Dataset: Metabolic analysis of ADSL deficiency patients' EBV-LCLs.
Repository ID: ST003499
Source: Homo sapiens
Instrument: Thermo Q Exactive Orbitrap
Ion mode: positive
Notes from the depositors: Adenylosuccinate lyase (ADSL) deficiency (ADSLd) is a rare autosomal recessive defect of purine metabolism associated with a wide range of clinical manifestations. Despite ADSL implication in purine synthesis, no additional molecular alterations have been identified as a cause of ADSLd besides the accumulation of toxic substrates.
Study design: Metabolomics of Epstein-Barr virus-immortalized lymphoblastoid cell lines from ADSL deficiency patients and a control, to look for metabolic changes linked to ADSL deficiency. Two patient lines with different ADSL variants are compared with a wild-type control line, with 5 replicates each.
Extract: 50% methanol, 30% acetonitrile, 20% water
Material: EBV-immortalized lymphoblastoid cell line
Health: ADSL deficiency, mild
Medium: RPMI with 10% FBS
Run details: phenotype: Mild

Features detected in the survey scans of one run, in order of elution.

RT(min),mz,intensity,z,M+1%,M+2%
7.76,89.071,1.3e5,-,-,-
7.76,275.258,8.7e4,-,-,-
7.76,225.123,8.0e4,-,-,-
7.76,146.099,7.3e4,-,-,-
7.76,87.092,7.2e4,-,-,-
7.76,182.118,7.1e4,-,-,-
7.78,395.356,9.7e4,-,-,-
7.80,526.431,1.6e5,-,-,-
7.80,406.203,1.4e5,-,-,-
7.80,140.070,8.1e4,-,-,-
7.80,372.186,7.3e4,-,-,-
7.82,270.181,1.7e5,-,-,-
7.82,139.050,1.5e5,-,-,-
7.82,206.140,1.5e5,-,-,-
7.82,140.082,7.4e4,-,-,-
7.84,147.115,1.2e5,-,-,-
7.84,262.144,8.8e4,-,-,-
7.84,483.408,8.4e4,-,-,-
7.86,211.144,1.4e5,-,-,-
7.88,277.089,1.4e5,-,-,-
7.88,203.139,9.1e4,-,-,-
7.88,172.170,7.4e4,-,-,-
7.90,362.023,8.6e4,-,-,-
7.90,183.113,7.4e4,-,-,-
7.92,380.337,1.6e5,-,-,-
7.92,131.118,7.5e4,-,-,-
7.95,98.984,2.8e5,-,-,-
7.95,218.110,8.4e4,-,-,-
7.95,304.212,8.0e4,-,-,-
7.95,184.133,7.5e4,-,-,-
7.95,251.164,7.4e4,-,-,-
7.97,194.118,3.5e5,-,-,-
7.97,365.207,9.0e4,-,-,-
7.99,147.022,1.0e5,-,-,-
7.99,232.118,9.6e4,-,-,-
7.99,182.118,9.0e4,-,-,-
7.99,188.027,7.9e4,-,-,-
8.01,188.035,5.2e5,-,-,-
8.01,256.059,1.5e5,-,-,-
8.03,210.017,1.7e5,-,-,-
8.03,170.081,1.6e5,-,-,-
8.03,100.039,8.7e4,-,-,-
8.05,149.027,2.5e5,-,-,-
8.05,139.050,1.6e5,-,-,-
8.05,185.092,1.5e5,-,-,-
8.05,250.010,1.1e5,-,-,-
8.07,338.161,7.8e4,-,-,-
8.07,315.981,7.4e4,-,-,-
8.09,226.069,1.2e5,-,-,-
8.11,247.079,1.5e5,-,-,-
8.11,171.120,8.6e4,-,-,-
8.13,520.333,9.2e4,-,-,-
8.13,210.113,8.8e4,-,-,-
8.13,211.108,7.8e4,-,-,-
8.16,98.984,3.1e5,-,-,-
8.18,155.082,1.0e5,-,-,-
8.18,212.124,8.0e4,-,-,-
8.20,102.128,3.6e5,-,-,-
8.20,320.243,1.4e5,-,-,-
8.20,151.087,8.9e4,-,-,-
8.20,273.134,7.5e4,-,-,-
8.22,269.039,1.4e5,-,-,-
8.22,335.158,1.4e5,-,-,-
8.22,102.068,1.0e5,-,-,-
8.22,291.022,1.0e5,-,-,-
8.22,109.101,7.3e4,-,-,-
8.24,247.129,1.6e5,-,-,-
8.26,139.050,1.8e5,-,-,-
8.26,156.102,1.5e5,-,-,-
8.26,218.102,1.1e5,-,-,-
8.26,101.074,9.0e4,-,-,-
8.26,126.066,8.2e4,-,-,-
8.26,118.091,7.4e4,-,-,-
8.28,247.058,6.8e5,-,-,-
8.28,212.079,1.0e5,-,-,-
8.28,786.162,7.4e4,-,-,-
8.28,171.102,7.4e4,-,-,-
8.30,98.984,3.0e5,-,-,-
8.30,120.102,1.5e5,-,-,-
8.30,112.076,1.1e5,-,-,-
8.33,276.196,2.0e5,-,-,-
8.33,168.123,1.4e5,-,-,-
8.33,250.119,8.9e4,-,-,-
8.33,201.160,8.8e4,-,-,-
8.33,208.119,7.8e4,-,-,-
8.33,140.070,7.6e4,-,-,-
8.33,224.186,7.5e4,-,-,-
8.35,197.089,3.0e5,-,-,-
8.35,172.110,1.2e5,-,-,-
8.35,212.125,1.0e5,-,-,-
8.35,158.097,9.5e4,-,-,-
8.37,172.120,1.0e5,-,-,-
8.37,140.070,9.8e4,-,-,-
8.37,268.154,9.5e4,-,-,-
8.37,101.068,7.6e4,-,-,-
8.39,343.234,2.1e5,-,-,-
8.39,139.050,1.5e5,-,-,-
8.39,401.248,8.8e4,-,-,-
8.39,221.138,8.0e4,-,-,-
8.39,186.222,7.9e4,-,-,-
8.39,194.129,7.7e4,-,-,-
8.39,237.123,7.2e4,-,-,-
8.39,314.180,7.2e4,-,-,-
8.41,296.918,1.2e5,-,-,-
8.41,212.112,7.7e4,-,-,-
8.45,212.033,1.1e5,-,-,-
8.47,154.044,1.1e5,-,-,-
8.47,118.082,7.5e4,-,-,-
8.49,269.111,8.2e4,-,-,-
8.52,132.066,1.7e5,-,-,-
8.52,115.075,8.5e4,-,-,-
8.54,117.066,1.4e5,-,-,-
8.54,101.068,8.4e4,-,-,-
8.56,139.050,1.8e5,-,-,-
8.58,206.114,2.5e5,-,-,-
8.58,318.900,9.6e4,-,-,-
8.62,98.984,2.8e5,-,-,-
8.62,159.076,2.0e5,-,-,-
8.62,180.087,1.9e5,-,-,-
8.62,274.910,1.7e5,-,-,-
8.62,169.134,8.7e4,-,-,-
8.62,173.081,8.6e4,-,-,-
8.62,190.957,8.5e4,-,-,-
8.62,168.102,8.0e4,-,-,-
8.62,181.097,7.4e4,-,-,-
8.64,234.918,3.4e5,-,-,-
8.66,296.052,1.3e5,-,-,-
8.66,362.023,1.2e5,-,-,-
8.66,101.074,1.1e5,-,-,-
8.66,187.999,8.1e4,-,-,-
8.66,348.990,7.2e4,-,-,-
8.68,210.170,1.3e5,-,-,-
8.68,181.122,8.0e4,-,-,-
8.71,240.108,2.2e5,-,-,-
8.71,90.055,2.2e5,-,-,-
8.71,309.204,1.2e5,-,-,-
8.71,286.201,1.0e5,-,-,-
8.71,208.119,7.7e4,-,-,-
8.71,185.056,7.6e4,-,-,-
8.73,136.062,5.0e5,-,-,-
8.73,172.097,2.3e5,-,-,-
8.73,142.086,1.9e5,-,-,-
8.73,212.063,1.4e5,-,-,-
8.73,245.063,1.4e5,-,-,-
8.73,212.112,9.2e4,-,-,-
8.73,153.066,9.1e4,-,-,-
8.73,171.105,9.0e4,-,-,-
8.73,171.121,8.8e4,-,-,-
8.73,223.096,7.3e4,-,-,-
8.75,190.050,1.1e5,-,-,-
8.75,372.186,1.1e5,-,-,-
8.75,163.054,9.7e4,-,-,-
8.77,211.133,7.3e4,-,-,-
8.77,168.113,7.2e4,-,-,-
8.77,261.160,7.1e4,-,-,-
8.79,263.074,1.5e5,-,-,-
8.79,288.225,1.4e5,-,-,-
8.79,137.984,9.4e4,-,-,-
8.79,164.930,8.6e4,-,-,-
8.79,112.039,8.2e4,-,-,-
8.79,218.110,7.9e4,-,-,-
8.79,224.128,7.6e4,-,-,-
8.81,212.085,2.8e5,-,-,-
8.81,228.084,9.8e4,-,-,-
8.81,540.447,9.6e4,-,-,-
8.81,224.186,8.4e4,-,-,-
8.83,168.946,3.5e5,-,-,-
8.83,237.123,9.7e4,-,-,-
8.83,214.117,7.6e4,-,-,-
8.85,162.076,9.5e4,-,-,-
8.85,206.102,9.0e4,-,-,-
8.85,212.077,8.8e4,-,-,-
8.85,237.196,7.9e4,-,-,-
8.85,164.136,7.5e4,-,-,-
8.85,145.134,7.3e4,-,-,-
8.87,212.011,7.5e4,-,-,-
8.90,98.984,2.6e5,-,-,-
8.90,112.051,1.2e5,-,-,-
8.90,202.922,1.1e5,-,-,-
8.90,101.074,7.3e4,-,-,-
8.92,140.071,1.0e5,-,-,-
8.92,183.102,1.0e5,-,-,-
8.92,153.091,8.8e4,-,-,-
8.94,111.067,4.1e5,-,-,-
8.94,168.066,1.3e5,-,-,-
8.94,254.139,1.1e5,-,-,-
8.94,117.091,1.1e5,-,-,-
8.94,89.079,8.2e4,-,-,-
8.94,226.144,7.2e4,-,-,-
8.96,262.129,1.4e5,-,-,-
8.96,210.113,9.1e4,-,-,-
8.96,336.311,8.3e4,-,-,-
8.96,118.082,8.2e4,-,-,-
8.96,223.169,7.9e4,-,-,-
8.96,209.154,7.2e4,-,-,-
8.98,342.202,9.8e4,-,-,-
8.98,348.029,8.0e4,-,-,-
8.98,151.087,7.3e4,-,-,-
9.00,111.044,1.4e5,-,-,-
9.00,180.102,1.2e5,-,-,-
